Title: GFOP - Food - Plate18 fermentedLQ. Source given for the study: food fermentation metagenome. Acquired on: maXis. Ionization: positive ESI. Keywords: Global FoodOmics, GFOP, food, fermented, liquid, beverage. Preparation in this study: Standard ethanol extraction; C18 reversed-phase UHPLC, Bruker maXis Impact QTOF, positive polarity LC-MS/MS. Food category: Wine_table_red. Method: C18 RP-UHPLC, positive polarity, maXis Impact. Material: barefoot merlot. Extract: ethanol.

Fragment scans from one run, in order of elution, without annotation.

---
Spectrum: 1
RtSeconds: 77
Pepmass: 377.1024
mass_to_charge: [137.0603, 147.0581, 165.0555, 191.0491, 199.0576, 200.0630, 215.1262, 219.1139, 233.1324, 259.1103]
intensity: [4, 4, 4, 5, 100, 9, 4, 6, 14, 18]

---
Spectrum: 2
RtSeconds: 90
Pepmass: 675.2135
mass_to_charge: [139.0397, 151.0385, 181.0485, 183.0692, 305.1030, 317.0632, 333.0962, 334.0992, 351.1045, 352.1089]
intensity: [100, 9, 6, 11, 9, 8, 30, 13, 11, 6]

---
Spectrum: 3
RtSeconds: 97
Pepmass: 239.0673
mass_to_charge: [101.0234, 106.0105, 115.0143, 128.9861, 147.0117, 156.0181, 156.9809, 174.9908, 193.0009, 221.0300]
intensity: [61, 75, 81, 52, 82, 100, 58, 81, 89, 64]

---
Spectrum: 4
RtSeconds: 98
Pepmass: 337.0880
mass_to_charge: [101.0237, 133.0086, 151.0161, 153.0156, 181.0076, 191.0286, 192.0287, 209.0399, 235.0177, 235.0765]
intensity: [7, 5, 9, 6, 12, 100, 12, 14, 6, 5]

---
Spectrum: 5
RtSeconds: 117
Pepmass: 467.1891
mass_to_charge: [153.0163, 243.0837, 244.0873, 259.0602, 287.1209, 303.0492, 306.2116, 449.1808, 467.1912]
intensity: [5, 23, 16, 12, 4, 26, 4, 4, 100]

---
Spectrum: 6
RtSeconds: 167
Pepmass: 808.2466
mass_to_charge: [230.1014, 476.1581, 486.1401, 500.1617, 518.1641, 519.1679, 638.1801, 643.9997, 790.2286, 808.2457]
intensity: [33, 7, 7, 8, 42, 11, 15, 10, 13, 100]

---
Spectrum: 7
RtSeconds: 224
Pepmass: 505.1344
mass_to_charge: [212.1309, 286.0441, 301.0705, 302.0716, 303.0521, 311.1959, 331.0804, 340.0828, 344.0891, 357.1054]
intensity: [4, 5, 100, 29, 5, 5, 11, 7, 18, 8]

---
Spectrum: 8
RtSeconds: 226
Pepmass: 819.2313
mass_to_charge: [147.0426, 181.0491, 223.0604, 291.0865, 309.0949, 331.0819, 332.0851, 349.0923, 350.0932, 655.1614]
intensity: [100, 34, 44, 11, 9, 66, 13, 26, 15, 11]

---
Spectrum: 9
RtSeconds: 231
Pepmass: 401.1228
mass_to_charge: [177.0518, 181.0482, 235.0595, 251.0923, 252.0938, 281.0819, 309.0757, 315.0854, 325.0699, 331.0775]
intensity: [9, 26, 9, 100, 13, 11, 12, 27, 11, 14]

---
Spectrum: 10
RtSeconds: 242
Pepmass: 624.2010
mass_to_charge: [251.0912, 317.0659, 477.9883, 540.0052, 558.0164, 622.0288]
intensity: [4, 7, 3, 10, 4, 100]

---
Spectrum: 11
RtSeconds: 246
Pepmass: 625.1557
mass_to_charge: [317.0655, 393.9720, 477.9893, 540.0068, 558.0159, 622.0289, 623.0317]
intensity: [6, 3, 5, 11, 4, 100, 19]

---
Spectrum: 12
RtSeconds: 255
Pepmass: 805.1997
mass_to_charge: [147.0447, 331.0818, 332.0860, 449.0876, 491.0983, 492.1120, 643.1445, 644.1474, 645.1460, 805.1930]
intensity: [19, 24, 6, 8, 43, 8, 100, 40, 13, 18]
